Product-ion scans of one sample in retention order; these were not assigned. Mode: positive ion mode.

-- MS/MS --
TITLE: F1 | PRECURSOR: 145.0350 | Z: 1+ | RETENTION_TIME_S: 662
m/z (Th),Rel. Int.
60.9871,0.213
62.9297,0.500
75.0267,0.043
78.9976,0.186
93.0371,0.071
97.0080,0.227
99.0036,0.038
103.9559,0.052
104.0090,0.034
120.0237,0.039
121.9663,0.553
122.0194,1.000
140.0298,0.037
145.0351,0.112

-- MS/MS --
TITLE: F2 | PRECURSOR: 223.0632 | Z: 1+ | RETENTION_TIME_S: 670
m/z (Th),Rel. Int.
158.9699,0.090
174.9847,0.074
176.9805,1.000
181.9859,0.041
194.9911,0.165
199.9964,0.450
209.0114,0.128
223.0636,0.042

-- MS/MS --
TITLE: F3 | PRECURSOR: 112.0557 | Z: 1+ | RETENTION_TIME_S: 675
m/z (Th),Rel. Int.
59.9309,0.061
69.0454,0.032
70.0406,0.031
70.0658,0.207
79.9972,0.071
80.0349,0.314
82.0143,0.052
89.0025,1.000
89.0401,0.372
98.0076,0.231
99.0406,0.047
100.0247,0.352
112.0592,0.033

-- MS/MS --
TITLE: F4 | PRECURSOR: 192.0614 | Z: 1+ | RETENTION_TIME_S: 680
m/z (Th),Rel. Int.
68.9434,0.055
68.9526,0.070
68.9828,0.175
82.0143,0.152
86.9932,0.301
100.0247,0.402
105.0036,0.305
110.0089,0.129
118.0350,0.115
123.0405,0.058
128.0194,1.000
146.0297,0.147
151.0352,0.208
169.0346,0.038

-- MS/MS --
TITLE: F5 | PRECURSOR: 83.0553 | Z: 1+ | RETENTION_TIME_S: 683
m/z (Th),Rel. Int.
56.0501,1.000
57.0341,0.041
67.0296,0.067
73.0085,0.038

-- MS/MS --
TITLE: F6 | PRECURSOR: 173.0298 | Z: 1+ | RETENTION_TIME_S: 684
m/z (Th),Rel. Int.
60.9871,0.086
78.9976,0.091
80.9932,0.090
90.9037,0.042
97.0080,0.122
99.0037,0.500
104.0089,0.060
122.0194,1.000
132.0037,0.196
145.0352,0.109
150.0142,0.871
173.0301,0.153

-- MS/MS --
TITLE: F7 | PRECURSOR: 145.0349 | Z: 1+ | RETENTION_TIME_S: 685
m/z (Th),Rel. Int.
60.9871,0.146
62.9297,0.552
75.0267,0.051
78.9976,0.203
93.0370,0.076
97.0080,0.288
99.0036,0.033
103.9559,0.052
121.9663,0.555
122.0194,1.000
140.0298,0.040
145.0352,0.117

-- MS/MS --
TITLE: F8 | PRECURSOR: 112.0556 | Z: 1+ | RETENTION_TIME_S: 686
m/z (Th),Rel. Int.
59.9309,0.050
70.0657,0.244
79.9973,0.056
80.0349,0.309
82.0145,0.032
84.0562,0.038
89.0024,1.000
89.0402,0.307
98.0077,0.146
100.0247,0.200

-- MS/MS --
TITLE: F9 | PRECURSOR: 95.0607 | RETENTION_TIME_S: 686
m/z (Th),Rel. Int.
63.0232,0.220
72.0285,1.000
81.0336,0.032
95.0608,0.032

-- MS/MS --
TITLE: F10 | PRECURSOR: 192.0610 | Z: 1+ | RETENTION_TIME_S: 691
m/z (Th),Rel. Int.
68.9433,0.059
68.9527,0.043
68.9828,0.205
82.0143,0.141
86.9932,0.347
100.0247,0.408
105.0035,0.335
110.0089,0.102
118.0351,0.131
118.9842,0.032
123.0140,0.032
123.0405,0.059
123.9645,0.039
128.0194,1.000
146.0297,0.154
151.0352,0.234
169.0345,0.047

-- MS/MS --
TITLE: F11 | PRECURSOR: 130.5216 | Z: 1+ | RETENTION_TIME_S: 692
m/z (Th),Rel. Int.
51.9406,0.051
56.9654,0.168
67.9355,0.482
68.9434,0.044
76.0022,0.205
77.9994,0.110
85.0074,1.000
85.9459,0.068
87.0046,0.342
87.0159,0.175
93.0372,0.167
97.0615,0.056
101.9848,0.046
108.0231,0.233
113.9320,0.048
113.9640,0.234
116.0527,0.049
126.9720,0.280

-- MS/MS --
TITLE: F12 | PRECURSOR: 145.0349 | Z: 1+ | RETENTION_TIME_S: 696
m/z (Th),Rel. Int.
60.9871,0.151
62.9297,0.667
75.0266,0.048
78.9976,0.174
93.0370,0.060
97.0080,0.273
99.0037,0.048
103.9558,0.079
104.0091,0.033
120.0237,0.053
121.9663,0.700
122.0194,1.000
140.0298,0.036
145.0352,0.120

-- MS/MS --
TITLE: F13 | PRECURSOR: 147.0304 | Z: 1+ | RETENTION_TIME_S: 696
m/z (Th),Rel. Int.
56.0584,0.032
60.9871,0.116
64.9279,0.400
78.9976,0.132
97.0080,0.192
99.0037,0.034
122.0193,0.051
123.9645,0.395
124.0151,1.000
142.0255,0.115
147.0308,0.189

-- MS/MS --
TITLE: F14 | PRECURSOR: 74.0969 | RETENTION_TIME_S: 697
m/z (Th),Rel. Int.
56.0501,0.189
57.0342,0.043
57.0705,0.036
74.0970,1.000

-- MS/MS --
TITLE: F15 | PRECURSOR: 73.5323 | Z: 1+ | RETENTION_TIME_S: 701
m/z (Th),Rel. Int.
53.7103,0.143
56.0502,1.000
61.9996,0.147
62.7854,0.134
63.5953,0.133
71.5161,0.153

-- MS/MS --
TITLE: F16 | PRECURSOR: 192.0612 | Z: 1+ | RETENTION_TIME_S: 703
m/z (Th),Rel. Int.
68.9433,0.060
68.9527,0.108
68.9828,0.196
82.0143,0.142
86.9932,0.312
100.0247,0.429
105.0035,0.311
110.0089,0.095
118.0351,0.109
123.0404,0.047
123.9644,0.038
128.0194,1.000
146.0297,0.159
151.0352,0.229
169.0347,0.038

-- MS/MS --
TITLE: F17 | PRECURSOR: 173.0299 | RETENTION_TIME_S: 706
m/z (Th),Rel. Int.
60.9871,0.064
78.9976,0.082
80.9932,0.065
90.9036,0.034
97.0080,0.130
99.0037,0.453
104.0090,0.047
122.0194,1.000
132.0036,0.186
145.0352,0.111
150.0142,0.763
173.0301,0.159

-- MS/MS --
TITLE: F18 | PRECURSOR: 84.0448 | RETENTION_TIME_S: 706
m/z (Th),Rel. Int.
54.0360,0.008
56.0501,0.196
65.0608,0.007
67.0297,0.025
84.0450,1.000

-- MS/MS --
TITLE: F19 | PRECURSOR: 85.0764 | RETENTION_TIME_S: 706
m/z (Th),Rel. Int.
56.0502,0.196
57.0342,0.119
57.0536,0.304
66.0241,0.082
67.0549,0.129
68.0501,0.245
77.9117,0.097
85.0766,1.000

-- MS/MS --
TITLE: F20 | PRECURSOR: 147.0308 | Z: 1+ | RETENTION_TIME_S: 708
m/z (Th),Rel. Int.
56.0583,0.040
60.9871,0.103
64.9279,0.517
78.9976,0.119
97.0081,0.176
99.0037,0.034
105.9542,0.041
122.0197,0.033
123.9645,0.484
124.0151,1.000
142.0255,0.129
147.0309,0.214

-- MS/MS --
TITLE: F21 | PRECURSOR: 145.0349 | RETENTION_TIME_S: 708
m/z (Th),Rel. Int.
60.9871,0.146
62.9297,0.773
75.0267,0.057
78.9976,0.167
93.0371,0.094
97.0080,0.327
99.0037,0.032
103.9559,0.060
104.0089,0.046
117.0576,0.041
117.0702,0.040
120.0237,0.039
121.9663,0.774
122.0194,1.000
140.0297,0.052
145.0351,0.164

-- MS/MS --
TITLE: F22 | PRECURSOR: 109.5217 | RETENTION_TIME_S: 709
m/z (Th),Rel. Int.
65.9929,0.041
71.9408,0.031
72.9377,0.141
74.9982,0.090
77.9993,0.478
87.0045,1.000
89.0087,0.034
90.9481,0.078

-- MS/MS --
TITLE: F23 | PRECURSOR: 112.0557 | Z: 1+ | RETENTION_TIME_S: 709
m/z (Th),Rel. Int.
59.9310,0.044
60.0451,0.033
67.0548,0.034
70.0658,0.190
79.9972,0.094
80.0349,0.343
84.0449,0.038
89.0025,1.000
89.0401,0.284
98.0076,0.179
100.0248,0.256

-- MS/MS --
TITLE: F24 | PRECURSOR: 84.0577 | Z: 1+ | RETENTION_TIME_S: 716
m/z (Th),Rel. Int.
53.9500,0.012
56.0502,0.279
67.0298,0.028
84.0562,1.000

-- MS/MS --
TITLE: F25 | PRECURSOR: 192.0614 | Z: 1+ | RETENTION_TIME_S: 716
m/z (Th),Rel. Int.
68.9434,0.069
68.9527,0.067
68.9828,0.225
82.0143,0.163
86.9932,0.309
100.0247,0.428
105.0036,0.367
110.0089,0.099
118.0351,0.120
118.9842,0.037
123.0139,0.033
123.0404,0.080
128.0194,1.000
146.0298,0.153
151.0352,0.236
169.0343,0.030

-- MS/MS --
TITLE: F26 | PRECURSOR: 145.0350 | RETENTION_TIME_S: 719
m/z (Th),Rel. Int.
60.9871,0.104
62.9297,0.952
75.0266,0.074
78.9976,0.185
93.0370,0.107
97.0080,0.360
99.0036,0.036
103.9559,0.063
105.0702,0.035
120.0238,0.050
121.9663,0.867
122.0194,1.000
140.0297,0.034
145.0351,0.178

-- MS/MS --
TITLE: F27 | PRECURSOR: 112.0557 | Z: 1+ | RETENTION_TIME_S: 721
m/z (Th),Rel. Int.
70.0657,0.177
79.9971,0.066
80.0349,0.231
82.0140,0.030
89.0025,1.000
89.0401,0.226
98.0077,0.167
99.0409,0.034
100.0248,0.274
100.9571,0.031

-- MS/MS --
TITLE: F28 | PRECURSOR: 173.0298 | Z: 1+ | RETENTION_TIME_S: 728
m/z (Th),Rel. Int.
60.9871,0.074
78.9976,0.085
80.9932,0.070
97.0080,0.129
99.0036,0.462
104.0089,0.063
122.0194,1.000
131.0855,0.039
132.0036,0.196
145.0351,0.133
150.0142,0.839
173.0300,0.176

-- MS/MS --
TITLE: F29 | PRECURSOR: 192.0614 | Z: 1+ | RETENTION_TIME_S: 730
m/z (Th),Rel. Int.
68.9433,0.071
68.9527,0.047
68.9828,0.157
82.0143,0.149
86.9932,0.276
100.0247,0.431
105.0035,0.299
110.0089,0.100
118.0351,0.116
123.0140,0.038
123.0406,0.047
128.0194,1.000
146.0297,0.139
151.0351,0.243
169.0348,0.036

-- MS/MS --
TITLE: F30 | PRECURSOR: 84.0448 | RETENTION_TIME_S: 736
m/z (Th),Rel. Int.
56.0502,0.181
60.9383,0.009
67.0296,0.017
84.0449,1.000

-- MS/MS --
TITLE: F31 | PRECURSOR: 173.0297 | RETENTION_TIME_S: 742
m/z (Th),Rel. Int.
60.9871,0.082
78.9976,0.091
80.9932,0.079
90.9036,0.045
97.0080,0.132
99.0036,0.479
104.0089,0.045
122.0194,1.000
132.0036,0.182
145.0351,0.132
150.0141,0.780
173.0300,0.182

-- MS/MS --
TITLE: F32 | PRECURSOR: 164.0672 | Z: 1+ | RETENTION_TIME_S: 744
m/z (Th),Rel. Int.
82.0143,0.162
100.0247,1.000
118.0351,0.399
123.0404,0.212
136.0454,0.046
141.0508,0.119

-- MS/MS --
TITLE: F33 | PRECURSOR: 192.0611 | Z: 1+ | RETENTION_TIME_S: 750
m/z (Th),Rel. Int.
68.9433,0.086
68.9527,0.063
68.9827,0.208
82.0142,0.149
86.9932,0.373
100.0247,0.476
105.0035,0.290
110.0089,0.126
118.0351,0.112
123.0140,0.050
123.0404,0.091
123.9644,0.034
128.0193,1.000
146.0296,0.166
151.0351,0.236
169.0345,0.041

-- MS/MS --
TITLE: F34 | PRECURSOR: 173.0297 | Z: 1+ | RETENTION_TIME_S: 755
m/z (Th),Rel. Int.
60.9871,0.086
78.9976,0.088
80.9932,0.088
90.9036,0.051
97.0080,0.118
99.0036,0.471
104.0089,0.067
122.0194,1.000
132.0036,0.184
145.0351,0.113
149.9403,0.035
150.0141,0.770
173.0300,0.180

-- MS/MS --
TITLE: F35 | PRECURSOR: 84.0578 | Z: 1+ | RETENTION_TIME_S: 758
m/z (Th),Rel. Int.
56.0501,0.286
67.0298,0.033
84.0562,1.000

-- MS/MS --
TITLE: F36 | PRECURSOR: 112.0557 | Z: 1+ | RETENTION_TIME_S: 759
m/z (Th),Rel. Int.
59.9309,0.054
70.0657,0.179
79.9971,0.117
80.0349,0.171
89.0024,1.000
89.0400,0.146
98.0077,0.200
100.0247,0.150

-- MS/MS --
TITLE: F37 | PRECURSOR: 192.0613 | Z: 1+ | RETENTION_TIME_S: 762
m/z (Th),Rel. Int.
68.9433,0.083
68.9527,0.039
68.9827,0.208
82.0143,0.137
86.9932,0.301
100.0247,0.417
105.0035,0.314
110.0090,0.112
118.0351,0.130
123.0403,0.068
128.0194,1.000
146.0297,0.173
151.0352,0.233

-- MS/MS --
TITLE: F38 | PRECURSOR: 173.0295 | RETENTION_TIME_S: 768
m/z (Th),Rel. Int.
60.9871,0.102
78.9976,0.089
80.9932,0.093
90.9036,0.068
97.0080,0.123
99.0037,0.506
104.0089,0.062
122.0194,1.000
132.0037,0.226
145.0352,0.108
149.9405,0.034
150.0142,0.854
173.0300,0.171

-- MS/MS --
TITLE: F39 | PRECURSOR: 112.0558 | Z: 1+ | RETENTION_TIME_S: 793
m/z (Th),Rel. Int.
59.9309,0.065
70.0657,0.166
79.9973,0.042
80.0349,0.068
89.0024,1.000
89.0402,0.068
98.0076,0.180
100.0247,0.126

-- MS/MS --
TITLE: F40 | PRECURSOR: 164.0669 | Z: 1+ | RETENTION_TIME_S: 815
m/z (Th),Rel. Int.
82.0143,0.180
100.0247,1.000
105.0372,0.032
118.0351,0.426
123.0405,0.259
136.0455,0.050
141.0509,0.108

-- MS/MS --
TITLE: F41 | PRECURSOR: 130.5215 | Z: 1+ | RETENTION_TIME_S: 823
m/z (Th),Rel. Int.
51.9406,0.055
67.9355,0.508
70.9937,0.040
72.0812,0.049
75.0266,0.057
76.0021,0.211
77.9993,0.105
85.0073,1.000
87.0045,0.248
93.0370,0.057
99.0100,0.040
108.0231,0.187
113.9640,0.131
113.9671,0.041
119.0928,0.043
125.9337,0.047
126.9721,0.247

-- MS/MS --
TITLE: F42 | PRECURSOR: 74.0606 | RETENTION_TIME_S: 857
m/z (Th),Rel. Int.
56.0502,0.266
57.0342,0.020
74.0607,1.000

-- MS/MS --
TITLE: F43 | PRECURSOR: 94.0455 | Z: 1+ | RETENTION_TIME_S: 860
m/z (Th),Rel. Int.
62.0244,0.324
71.0297,1.000
80.0350,0.031
82.0144,0.078

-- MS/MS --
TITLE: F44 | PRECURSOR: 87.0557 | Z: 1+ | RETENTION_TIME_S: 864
m/z (Th),Rel. Int.
53.0393,0.044
58.0658,0.036
59.0610,0.060
70.0658,1.000
87.0558,0.297

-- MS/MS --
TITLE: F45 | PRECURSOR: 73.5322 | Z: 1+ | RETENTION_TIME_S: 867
m/z (Th),Rel. Int.
53.6959,0.063
56.0501,1.000
57.0342,0.101
66.1616,0.063
69.4181,0.065
71.5015,0.088

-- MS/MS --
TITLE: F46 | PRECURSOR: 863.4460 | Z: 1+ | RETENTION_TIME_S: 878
m/z (Th),Rel. Int.
61.0291,0.057
67.0549,0.055
69.0060,0.055
162.0218,0.053
164.9548,0.052
184.0732,0.134
321.1369,0.062
331.1578,0.145
335.1516,0.091
349.1683,0.141
478.8195,0.052
530.2493,0.053
553.2407,0.130
649.8214,0.051
681.2071,0.060
780.3986,0.053
786.8647,0.060
863.4541,1.000

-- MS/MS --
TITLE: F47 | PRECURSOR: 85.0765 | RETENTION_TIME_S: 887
m/z (Th),Rel. Int.
56.0501,0.013
58.0294,0.038
58.0658,0.117
68.0501,0.132
85.0766,1.000

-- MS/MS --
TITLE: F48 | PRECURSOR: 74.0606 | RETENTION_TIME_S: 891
m/z (Th),Rel. Int.
56.0501,0.305
74.0606,1.000

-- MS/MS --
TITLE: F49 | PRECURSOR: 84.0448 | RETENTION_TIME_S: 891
m/z (Th),Rel. Int.
56.0502,0.212
57.0535,0.086
67.0297,0.016
84.0449,1.000

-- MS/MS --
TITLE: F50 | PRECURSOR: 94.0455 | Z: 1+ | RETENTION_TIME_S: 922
m/z (Th),Rel. Int.
52.0189,0.034
62.0244,0.231
71.0297,1.000
80.0350,0.036
94.0456,0.083

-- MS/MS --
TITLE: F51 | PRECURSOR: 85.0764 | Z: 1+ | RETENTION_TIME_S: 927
m/z (Th),Rel. Int.
58.0658,0.105
58.9770,0.019
68.0501,0.134
85.0766,1.000

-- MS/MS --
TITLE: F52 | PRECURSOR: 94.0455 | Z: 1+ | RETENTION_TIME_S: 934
m/z (Th),Rel. Int.
52.0189,0.094
52.9806,0.030
53.0267,0.070
54.0345,0.041
62.0244,0.127
67.0423,0.055
67.0549,0.050
71.0297,1.000
94.0454,0.056

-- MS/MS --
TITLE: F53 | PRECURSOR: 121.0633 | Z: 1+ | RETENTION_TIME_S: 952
m/z (Th),Rel. Int.
54.0346,0.031
81.0453,1.000
93.0703,0.036
106.0403,0.039
121.0636,0.357

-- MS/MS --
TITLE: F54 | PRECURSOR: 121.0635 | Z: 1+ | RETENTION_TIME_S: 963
m/z (Th),Rel. Int.
80.0500,0.036
81.0453,1.000
94.0656,0.037
106.0403,0.044
121.0636,0.410

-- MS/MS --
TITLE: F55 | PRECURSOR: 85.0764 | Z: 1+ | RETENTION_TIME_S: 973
m/z (Th),Rel. Int.
58.0658,0.105
61.0414,0.020
61.9678,0.019
68.0501,0.156
85.0765,1.000

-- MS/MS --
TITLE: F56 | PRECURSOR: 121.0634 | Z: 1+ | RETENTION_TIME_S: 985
m/z (Th),Rel. Int.
54.0345,0.034
80.0374,0.034
80.0500,0.046
81.0453,1.000
94.0655,0.039
106.0402,0.047
106.0529,0.032
121.0636,0.408

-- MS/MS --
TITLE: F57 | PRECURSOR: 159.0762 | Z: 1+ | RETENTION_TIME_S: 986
m/z (Th),Rel. Int.
60.0450,0.033
64.0188,0.032
66.0344,0.102
71.0610,1.000
72.0450,0.067
91.0294,0.081
93.0371,0.030
105.0450,0.088
113.0712,0.242
118.0402,0.133
119.0480,0.030
132.0557,0.158
136.0504,0.035

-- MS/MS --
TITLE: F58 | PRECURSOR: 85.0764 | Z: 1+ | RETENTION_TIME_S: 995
m/z (Th),Rel. Int.
56.0501,0.021
57.0454,0.021
58.0658,0.066
68.0501,0.148
85.0766,1.000

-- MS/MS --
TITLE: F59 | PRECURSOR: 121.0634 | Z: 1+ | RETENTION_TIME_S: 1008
m/z (Th),Rel. Int.
80.0374,0.031
80.0500,0.034
81.0453,1.000
94.0655,0.041
106.0403,0.048
121.0636,0.404

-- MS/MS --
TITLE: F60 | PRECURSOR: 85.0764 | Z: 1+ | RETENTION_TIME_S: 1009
m/z (Th),Rel. Int.
58.0658,0.093
68.0501,0.186
85.0766,1.000

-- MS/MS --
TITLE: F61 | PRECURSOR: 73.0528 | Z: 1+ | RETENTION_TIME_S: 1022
m/z (Th),Rel. Int.
55.0424,0.032
56.0502,1.000
58.0294,0.758
73.0528,0.616

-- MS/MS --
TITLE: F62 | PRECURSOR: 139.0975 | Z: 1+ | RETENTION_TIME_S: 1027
m/z (Th),Rel. Int.
55.0549,0.134
56.0502,0.273
57.0454,0.113
69.0454,0.142
70.0657,0.258
72.0814,0.165
80.0500,0.139
81.0453,0.178
83.0609,0.127
95.0608,0.202
96.0560,0.192
96.0813,0.139
97.0638,0.284
97.0764,0.356
98.0717,0.212
112.0872,0.140
122.0714,0.477
139.0978,1.000

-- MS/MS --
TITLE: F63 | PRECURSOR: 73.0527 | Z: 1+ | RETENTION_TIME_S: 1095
m/z (Th),Rel. Int.
56.0219,0.031
56.0501,1.000
58.0294,0.275
58.0613,0.032
73.0528,0.235

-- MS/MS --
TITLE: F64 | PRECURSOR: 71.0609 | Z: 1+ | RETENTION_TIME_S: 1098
m/z (Th),Rel. Int.
54.0345,0.100
56.0456,0.008
56.0501,0.029
71.0610,1.000

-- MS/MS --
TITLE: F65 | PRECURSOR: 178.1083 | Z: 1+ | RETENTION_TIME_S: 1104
m/z (Th),Rel. Int.
54.0345,0.216
68.0501,0.285
69.0453,0.143
81.0452,0.214
83.0609,0.219
95.0608,0.481
96.0560,0.277
108.0559,0.174
109.0762,0.137
110.0715,0.469
112.0872,0.131
120.0557,0.142
135.0665,0.205
136.0743,0.187
136.0869,0.732
137.0821,0.728
161.0821,0.341
178.1088,1.000

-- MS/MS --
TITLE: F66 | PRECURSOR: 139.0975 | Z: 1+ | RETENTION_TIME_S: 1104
m/z (Th),Rel. Int.
56.0501,0.221
57.0454,0.101
70.0657,0.191
72.0814,0.166
80.0500,0.122
81.0452,0.176
95.0607,0.143
96.0561,0.116
96.0811,0.107
97.0638,0.219
97.0764,0.347
98.0716,0.173
107.0607,0.100
110.0716,0.103
111.0920,0.107
112.0871,0.122
122.0713,0.530
139.0977,1.000

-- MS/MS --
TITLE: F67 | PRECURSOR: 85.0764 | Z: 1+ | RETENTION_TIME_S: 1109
m/z (Th),Rel. Int.
56.0501,0.034
58.0658,0.164
68.0501,0.241
85.0766,1.000

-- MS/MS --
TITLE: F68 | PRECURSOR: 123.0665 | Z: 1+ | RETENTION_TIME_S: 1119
m/z (Th),Rel. Int.
54.0345,0.260
55.0297,0.143
55.0379,0.053
67.0297,0.068
68.0501,0.125
69.0454,0.069
80.0500,0.102
81.0453,0.450
82.0406,0.151
82.0487,0.162
82.0531,0.662
82.0657,0.168
95.0608,0.135
96.0560,0.177
96.0642,0.140
96.0812,0.054
108.0685,0.066
123.0667,1.000

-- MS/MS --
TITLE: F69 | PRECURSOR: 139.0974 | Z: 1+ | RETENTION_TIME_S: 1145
m/z (Th),Rel. Int.
54.0345,0.136
55.0549,0.134
56.0501,0.290
66.0344,0.120
70.0657,0.244
72.0814,0.179
80.0500,0.156
81.0453,0.252
95.0608,0.177
96.0560,0.118
96.0812,0.121
97.0638,0.224
97.0764,0.368
98.0716,0.150
107.0607,0.120
112.0872,0.121
122.0714,0.508
139.0978,1.000

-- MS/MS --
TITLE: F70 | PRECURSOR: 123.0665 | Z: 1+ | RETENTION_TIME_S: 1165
m/z (Th),Rel. Int.
54.0345,0.299
55.0297,0.106
67.0297,0.064
67.0422,0.063
68.0501,0.108
69.0453,0.085
80.0500,0.110
81.0452,0.431
82.0406,0.152
82.0486,0.159
82.0531,0.794
82.0656,0.204
95.0607,0.132
96.0560,0.169
96.0640,0.102
96.0811,0.100
106.0654,0.061
123.0665,1.000

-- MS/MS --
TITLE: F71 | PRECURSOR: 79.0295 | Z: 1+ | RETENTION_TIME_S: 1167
m/z (Th),Rel. Int.
52.0189,1.000
53.0029,0.036
79.0296,0.101

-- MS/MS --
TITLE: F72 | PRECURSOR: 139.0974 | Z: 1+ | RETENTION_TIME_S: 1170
m/z (Th),Rel. Int.
54.0345,0.155
55.0549,0.149
56.0501,0.316
66.0344,0.162
70.0657,0.240
72.0814,0.170
80.0500,0.146
81.0453,0.248
83.0609,0.148
95.0608,0.241
96.0560,0.170
96.0812,0.138
97.0638,0.277
97.0764,0.429
98.0716,0.187
107.0607,0.197
122.0714,0.600
139.0977,1.000

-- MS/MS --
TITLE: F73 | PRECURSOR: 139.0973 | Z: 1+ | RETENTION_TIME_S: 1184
m/z (Th),Rel. Int.
54.0345,0.129
55.0549,0.123
56.0501,0.310
56.9428,0.119
70.0657,0.218
72.0813,0.177
80.0500,0.188
81.0452,0.278
95.0607,0.201
96.0812,0.174
97.0638,0.186
97.0764,0.417
98.0716,0.140
111.0919,0.124
112.0871,0.131
122.0714,0.657
122.0966,0.131
139.0977,1.000

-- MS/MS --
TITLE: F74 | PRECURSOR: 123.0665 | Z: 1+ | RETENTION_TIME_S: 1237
m/z (Th),Rel. Int.
54.0345,0.328
55.0297,0.116
67.0297,0.066
68.0501,0.094
69.0453,0.073
69.0534,0.056
80.0500,0.111
81.0453,0.461
82.0405,0.188
82.0487,0.137
82.0531,1.000
82.0656,0.153
83.0563,0.057
95.0608,0.171
96.0560,0.176
96.0641,0.109
96.0811,0.078
123.0665,0.804

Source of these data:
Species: Arabidopsis thaliana
Mass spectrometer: Q Exactive
Setting: far-red enriched light
Method: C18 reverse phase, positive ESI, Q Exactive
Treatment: wounding
Time: 0 h after wounding
Material: leaves
Genotype: wild type (Col)
Extract: methanol-water (1:1)
Dataset: Athaliana WT mutant 0-6h positive mode
